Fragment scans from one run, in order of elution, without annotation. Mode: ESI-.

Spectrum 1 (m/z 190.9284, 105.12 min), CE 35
146.8570(100.0%).

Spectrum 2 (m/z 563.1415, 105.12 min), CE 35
269.0783(100.0%)  431.1169(19.7%)  478.8418(7.5%)  501.1440(6.0%)  516.7767(4.2%)  519.2231(9.6%).

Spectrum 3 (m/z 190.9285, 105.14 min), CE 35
146.8609(100.0%).

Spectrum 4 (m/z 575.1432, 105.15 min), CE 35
429.2064(4.5%)  501.1608(16.5%)  519.0932(5.0%)  531.0290(100.0%).

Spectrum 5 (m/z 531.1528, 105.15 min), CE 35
457.0957(47.7%)  475.1218(17.4%)  484.8901(5.9%)  486.4535(8.6%)  487.0924(16.8%)  501.0859(100.0%)  519.1400(32.3%).

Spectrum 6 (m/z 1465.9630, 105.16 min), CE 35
605.3549(21.9%)  918.6467(10.1%)  944.2050(9.5%)  1137.2487(6.9%)  1205.8573(5.5%)  1235.2131(11.8%)  1247.9755(13.6%)  1288.8168(6.1%)  1305.7527(100.0%)  1318.9969(18.4%)  1337.3186(7.7%)  1349.2563(15.5%)  1363.4521(6.1%)  1372.8777(7.2%)  1374.7556(9.6%)  1377.2341(7.6%)  1381.0649(32.8%)  1391.4479(17.7%)  1419.6053(8.1%)  1445.9388(39.7%)  1447.7047(11.5%)  1450.0869(6.6%).

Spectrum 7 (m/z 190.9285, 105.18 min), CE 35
146.9861(100.0%).

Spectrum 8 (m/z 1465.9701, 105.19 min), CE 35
965.9471(6.2%)  1096.0295(6.4%)  1205.8364(41.2%)  1291.4114(6.0%)  1305.8933(100.0%)  1318.8185(8.8%)  1319.4902(4.2%)  1381.1825(17.1%)  1406.9329(4.6%)  1414.2291(4.7%)  1419.1389(20.7%)  1445.8741(10.5%)  1447.0704(5.5%).

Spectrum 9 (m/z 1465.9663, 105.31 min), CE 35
1106.0659(11.6%)  1205.8687(32.5%)  1235.2211(4.7%)  1305.8666(100.0%)  1318.9316(9.8%)  1381.0685(9.8%)  1419.2726(5.1%)  1445.8582(11.4%).

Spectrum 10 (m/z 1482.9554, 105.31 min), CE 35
1112.4189(8.1%)  1176.0469(8.4%)  1296.3129(7.6%)  1305.8894(100.0%)  1318.0541(20.6%)  1319.9894(7.3%)  1321.9119(8.4%)  1323.0316(9.4%)  1330.8948(7.3%)  1334.5403(12.2%)  1335.9927(24.3%)  1359.8105(16.7%)  1366.1473(15.0%)  1379.8628(11.5%)  1393.1475(9.1%)  1398.1924(30.2%)  1405.0264(8.7%)  1408.4500(11.5%)  1415.1630(10.4%)  1436.0743(47.1%)  1439.3297(15.0%)  1459.7023(10.8%).

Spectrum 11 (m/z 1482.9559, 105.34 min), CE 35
914.2273(18.9%)  1082.8795(17.4%)  1131.5037(25.2%)  1206.0955(17.6%)  1243.8781(15.4%)  1290.4067(12.3%)  1305.8140(100.0%)  1336.0674(47.6%)  1344.1211(14.8%)  1362.2787(13.4%)  1389.4512(22.9%)  1391.7924(13.4%)  1395.7153(38.6%)  1397.6960(35.3%)  1408.1226(45.3%)  1410.2076(12.1%)  1418.4012(66.4%)  1436.0055(69.6%)  1437.9938(26.8%)  1443.8728(18.2%)  1455.6591(17.8%)  1464.1141(17.5%).

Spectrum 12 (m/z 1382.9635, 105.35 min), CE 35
859.8872(8.7%)  1090.2838(8.0%)  1091.9297(16.4%)  1146.0840(9.4%)  1188.2568(9.0%)  1205.8684(100.0%)  1236.0574(18.1%)  1238.2380(9.2%)  1240.1943(12.3%)  1260.2817(8.0%)  1267.7151(13.0%)  1292.0559(8.9%)  1292.7535(10.8%)  1296.5492(16.0%)  1298.0372(32.8%)  1314.0571(10.3%)  1317.9653(14.2%)  1323.9446(9.5%)  1336.0105(44.6%)  1337.0829(32.1%)  1363.0676(18.1%)  1364.4163(14.7%).

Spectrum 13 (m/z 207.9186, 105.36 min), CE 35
163.9397(100.0%).

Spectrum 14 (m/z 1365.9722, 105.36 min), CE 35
1105.9734(22.1%)  1205.8700(100.0%)  1281.0743(8.6%)  1319.0175(6.5%)  1345.6752(10.2%).

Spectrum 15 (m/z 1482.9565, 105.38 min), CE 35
1043.3040(36.5%)  1164.2686(12.2%)  1190.6262(15.8%)  1206.1571(65.0%)  1244.7798(17.7%)  1274.8491(17.4%)  1305.6376(56.6%)  1336.1565(100.0%)  1340.3350(23.9%)  1346.7905(14.1%)  1362.1807(9.6%)  1365.1140(13.2%)  1391.2698(8.9%)  1395.9907(41.3%)  1397.4160(12.2%)  1398.1963(63.6%)  1407.8849(22.6%)  1420.4648(10.2%)  1436.0266(76.7%)  1436.7999(39.0%)  1437.9242(26.8%)  1449.7788(16.0%).

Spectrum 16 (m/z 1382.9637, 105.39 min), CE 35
1103.9243(24.7%)  1105.8215(49.3%)  1152.1143(27.1%)  1206.1292(75.5%)  1212.4287(24.1%)  1232.4409(26.7%)  1235.9347(100.0%)  1249.8121(32.6%)  1283.7595(26.7%)  1290.0986(25.5%)  1292.5881(24.3%)  1297.9521(44.3%)  1298.6582(36.6%)  1308.3816(26.9%)  1321.2246(26.7%)  1323.8550(30.8%)  1335.9229(55.6%)  1336.6421(31.4%)  1337.8365(61.7%)  1361.2195(27.3%)  1362.8378(45.2%)  1363.9131(64.2%).

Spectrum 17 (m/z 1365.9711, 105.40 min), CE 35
1105.8494(18.1%)  1205.7871(100.0%)  1319.2158(5.6%)  1345.8865(8.3%).

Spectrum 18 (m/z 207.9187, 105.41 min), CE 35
163.8347(100.0%).

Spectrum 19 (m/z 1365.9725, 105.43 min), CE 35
1005.8123(6.7%)  1105.8857(23.3%)  1205.8381(100.0%)  1345.8529(5.1%).

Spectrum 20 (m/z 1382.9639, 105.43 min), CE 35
887.8269(6.9%)  1054.3020(11.2%)  1108.3706(16.7%)  1205.9209(100.0%)  1224.1490(10.5%)  1225.6731(9.8%)  1234.5503(18.5%)  1236.0210(21.6%)  1237.2563(7.2%)  1250.4362(8.7%)  1254.7419(9.1%)  1275.1746(8.7%)  1292.1598(34.3%)  1297.9287(79.0%)  1310.1462(23.6%)  1335.8564(15.9%)  1336.5531(24.8%)  1338.0483(21.4%)  1351.6230(16.8%)  1354.4231(11.1%)  1362.9705(12.7%)  1380.4484(7.9%).

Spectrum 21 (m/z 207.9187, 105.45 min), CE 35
163.9393(100.0%).

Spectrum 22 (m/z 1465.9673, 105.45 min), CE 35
924.2695(13.8%)  944.1936(4.6%)  953.2532(6.7%)  1105.7180(32.5%)  1106.5009(29.1%)  1107.2766(8.8%)  1200.0505(11.0%)  1207.0537(25.8%)  1253.8961(9.9%)  1305.8535(33.0%)  1306.8180(100.0%)  1319.9053(5.8%)  1338.0321(7.4%)  1347.3761(8.1%)  1373.9812(9.6%)  1382.2726(15.0%)  1421.0531(9.4%)  1422.3524(14.7%)  1436.0289(4.6%)  1443.2990(34.1%)  1446.9624(22.5%)  1447.6881(7.7%).

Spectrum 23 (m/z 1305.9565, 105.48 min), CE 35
844.0416(5.5%)  1093.8292(5.4%)  1265.8594(8.0%)  1285.8331(100.0%).

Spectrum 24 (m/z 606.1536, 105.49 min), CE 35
269.0728(80.9%)  270.0756(100.0%)  312.1779(6.1%)  443.0417(4.7%)  459.9297(6.1%)  473.0881(9.6%)  474.2410(42.7%)  531.7587(8.2%)  538.8555(4.7%)  544.0343(11.3%)  546.1559(23.9%)  559.5453(16.6%)  560.6386(13.7%)  561.7700(33.3%)  562.6139(20.5%)  564.0749(61.6%)  568.8942(6.1%)  575.6988(5.9%)  577.1954(8.7%)  578.4384(5.7%)  582.7879(5.8%)  587.7761(14.6%).

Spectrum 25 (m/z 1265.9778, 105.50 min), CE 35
1005.8215(24.2%)  1106.0111(100.0%)  1119.0981(4.9%)  1175.3934(7.1%)  1181.5173(4.5%)  1218.8308(6.3%)  1238.8445(4.1%)  1245.8442(17.0%).

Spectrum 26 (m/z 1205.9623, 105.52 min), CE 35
744.1526(5.2%)  993.8699(4.3%)  1165.9302(7.6%)  1185.8113(100.0%).

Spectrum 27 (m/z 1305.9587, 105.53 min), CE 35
843.9124(4.7%)  1093.8936(6.7%)  1265.9036(8.5%)  1285.8689(100.0%).

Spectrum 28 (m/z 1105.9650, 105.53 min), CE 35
744.0300(4.4%)  893.8719(4.4%)  1065.8077(7.1%)  1085.8909(100.0%).

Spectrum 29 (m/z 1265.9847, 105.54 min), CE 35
1005.9091(8.2%)  1097.3896(4.3%)  1105.9381(100.0%)  1147.3579(4.0%)  1178.8843(7.7%)  1219.3983(5.4%)  1221.9124(5.3%)  1231.1735(5.1%)  1245.6858(16.0%)  1247.3022(5.2%)  1265.9937(7.4%).

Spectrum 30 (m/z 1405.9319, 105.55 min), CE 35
943.9253(5.9%)  1193.9078(5.1%)  1365.8827(10.4%)  1385.8419(100.0%).

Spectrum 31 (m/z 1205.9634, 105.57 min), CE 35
744.1009(4.1%)  993.9856(8.0%)  1185.9020(100.0%).

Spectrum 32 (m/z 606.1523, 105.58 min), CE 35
269.1467(100.0%)  270.1588(81.6%)  444.0958(5.0%)  473.1611(18.0%)  474.0834(40.5%)  521.5004(11.0%)  531.8790(10.4%)  532.8264(7.0%)  535.6914(7.9%)  545.0037(9.0%)  546.0939(29.9%)  559.6468(24.7%)  560.7906(24.8%)  561.7761(25.0%)  562.9359(38.3%)  564.1769(92.3%)  575.4504(6.7%)  577.8074(10.1%)  578.7241(11.5%)  579.4852(10.4%)  587.6968(31.2%)  588.6219(6.7%).

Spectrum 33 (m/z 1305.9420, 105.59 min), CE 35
1093.9653(5.0%)  1265.7966(8.1%)  1285.8815(100.0%).

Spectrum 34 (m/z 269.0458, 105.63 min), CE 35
107.0139(7.5%)  124.8964(14.4%)  160.8445(17.0%)  175.9855(10.4%)  181.0272(14.7%)  183.0149(13.2%)  183.9919(11.1%)  196.9396(32.9%)  198.1616(21.6%)  201.1092(21.7%)  209.0308(13.6%)  211.7727(35.5%)  212.9775(23.6%)  222.9151(14.6%)  224.9886(100.0%)  225.9100(17.3%)  227.0968(18.7%)  229.9301(15.0%)  240.8992(45.7%)  241.8610(17.3%)  250.8839(55.7%)  255.7874(8.7%).

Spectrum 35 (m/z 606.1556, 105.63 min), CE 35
227.1757(12.4%)  269.1265(96.3%)  270.0581(84.0%)  474.2608(42.0%)  522.6910(10.1%)  532.5626(19.3%)  545.1382(13.1%)  546.1159(56.3%)  553.2004(15.0%)  559.8167(28.7%)  561.4100(100.0%)  562.2503(25.0%)  563.0861(39.4%)  564.2291(62.2%)  573.2598(14.0%)  575.6360(13.0%)  577.6535(12.6%)  578.6336(18.9%)  579.6361(23.7%)  587.8777(29.7%)  588.7718(16.6%)  597.5880(16.4%).

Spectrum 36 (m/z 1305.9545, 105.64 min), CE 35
844.0355(4.5%)  1093.9655(5.9%)  1265.8223(7.9%)  1285.8043(100.0%).

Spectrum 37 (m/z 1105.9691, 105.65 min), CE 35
794.0156(4.3%)  893.9319(6.7%)  1065.8969(5.0%)  1085.8933(100.0%)  1086.9705(6.6%).

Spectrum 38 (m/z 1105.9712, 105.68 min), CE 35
989.2498(4.9%)  1085.9475(100.0%)  1086.9015(12.9%).

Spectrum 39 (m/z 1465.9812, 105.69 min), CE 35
1105.7416(5.5%)  1205.7151(30.4%)  1305.7844(100.0%)  1357.5903(18.2%)  1378.4379(6.6%)  1381.4858(8.7%)  1425.6903(5.3%)  1445.7047(10.4%)  1447.1471(7.5%).

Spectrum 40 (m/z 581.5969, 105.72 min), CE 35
451.3381(10.6%)  475.1898(28.4%)  476.2770(11.5%)  495.9828(16.5%)  497.1384(20.3%)  509.1899(17.8%)  518.8022(11.5%)  523.1785(10.8%)  529.3108(28.7%)  535.8906(29.1%)  536.9992(62.5%)  538.0213(45.6%)  543.2376(15.0%)  546.2057(36.9%)  549.4709(16.9%)  552.6010(22.8%)  553.9007(15.6%)  559.2187(11.1%)  560.1542(10.6%)  561.4557(25.0%)  562.8997(56.2%)  563.7413(100.0%).

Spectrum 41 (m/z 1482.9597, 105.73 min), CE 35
757.7281(18.2%)  1078.2957(100.0%)  1271.4766(67.2%)  1280.7410(21.1%)  1283.3545(29.7%)  1306.1372(25.1%)  1307.1969(19.6%)  1411.1401(56.0%)  1418.7949(21.0%)  1438.9250(21.1%)  1464.5787(78.1%).

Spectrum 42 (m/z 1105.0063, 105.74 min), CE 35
664.1321(9.1%)  744.0599(9.4%)  773.8358(4.8%)  893.9568(10.4%)  1019.9764(5.6%)  1032.7333(13.6%)  1059.8513(6.8%)  1065.8473(13.3%)  1085.8591(100.0%).

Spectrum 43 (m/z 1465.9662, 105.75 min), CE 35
1205.5912(35.9%)  1215.7192(47.6%)  1305.1617(79.0%)  1306.1395(88.3%)  1331.1991(40.7%)  1345.0613(63.6%)  1353.4720(70.5%)  1355.0632(36.6%)  1368.6707(40.7%)  1372.3491(100.0%)  1376.3306(61.5%)  1379.1523(40.7%)  1447.6990(28.3%).

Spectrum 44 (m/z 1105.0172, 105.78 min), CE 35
743.9131(7.5%)  1015.1372(9.9%)  1028.6440(4.0%)  1055.4030(4.4%)  1068.5093(8.7%)  1076.0902(4.6%)  1085.8477(100.0%)  1086.8416(4.9%).

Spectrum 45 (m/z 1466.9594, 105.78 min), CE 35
1304.8464(88.0%)  1333.1884(47.9%)  1333.8544(82.8%)  1382.8948(49.1%)  1396.2805(58.2%)  1430.4596(93.7%)  1446.9843(100.0%).

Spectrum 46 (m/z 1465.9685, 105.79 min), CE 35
1105.5100(42.9%)  1240.1450(21.9%)  1273.6388(41.9%)  1305.7488(100.0%)  1311.7136(39.5%)  1352.9655(13.4%)  1395.0037(31.6%)  1401.2855(39.2%)  1419.3799(15.8%).

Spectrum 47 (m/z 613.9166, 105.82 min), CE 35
227.1008(22.9%)  481.1573(20.9%)  481.9932(27.8%)  500.5402(34.3%)  540.0204(24.7%)  542.9225(19.0%)  543.9472(20.6%)  553.7509(32.7%)  557.7805(39.2%)  564.9781(22.8%)  569.3134(99.4%)  570.1721(70.9%)  570.7952(100.0%)  578.5219(45.2%)  583.2296(18.9%)  584.5546(39.9%)  586.8760(40.6%)  591.4709(52.1%)  592.1664(44.4%)  596.0467(56.5%)  597.1131(20.9%)  599.6524(64.5%).

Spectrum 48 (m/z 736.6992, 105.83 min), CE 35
528.8359(18.3%)  561.4877(17.9%)  586.8488(14.7%)  619.8596(15.1%)  631.2636(24.1%)  648.9297(43.9%)  656.4211(16.1%)  668.6773(31.8%)  679.0267(16.9%)  680.4825(20.4%)  683.6518(44.2%)  690.5457(30.4%)  691.9979(100.0%)  692.8121(57.7%)  694.5950(41.6%)  705.2724(20.8%)  706.1185(22.7%)  709.8240(15.4%)  718.7894(35.4%)  721.2324(13.9%)  722.7173(25.1%)  727.1959(30.2%).

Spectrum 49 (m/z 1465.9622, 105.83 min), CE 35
1105.9465(34.8%)  1206.2417(72.9%)  1305.9945(100.0%)  1343.3855(50.0%)  1390.9620(21.5%)  1418.2352(32.9%)  1419.0988(85.7%)  1447.0990(23.4%).

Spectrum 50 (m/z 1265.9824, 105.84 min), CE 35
1105.4646(100.0%)  1106.1742(95.0%)  1124.8684(16.7%)  1134.1530(15.7%)  1140.5322(13.4%)  1181.4409(15.7%)  1194.3682(98.3%)  1208.2574(13.4%)  1219.0773(20.4%)  1229.2346(15.5%)  1242.6890(24.0%)  1247.7798(52.8%).

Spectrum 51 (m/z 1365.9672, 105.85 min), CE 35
765.1085(11.3%)  956.5520(28.6%)  1105.9119(33.0%)  1206.2649(48.1%)  1220.1710(41.6%)  1233.7358(15.6%)  1235.2023(19.4%)  1255.9075(100.0%)  1347.5029(19.5%).

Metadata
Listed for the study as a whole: Petroselinum crispum, blank sample
Mass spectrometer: LTQ-FT (Thermo Fisher Scientific)
Run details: organism: Petroselinum crispum; tissue: shoot; treatment: greenhouse grown
Study: LC-MS analysis of parsley
Repository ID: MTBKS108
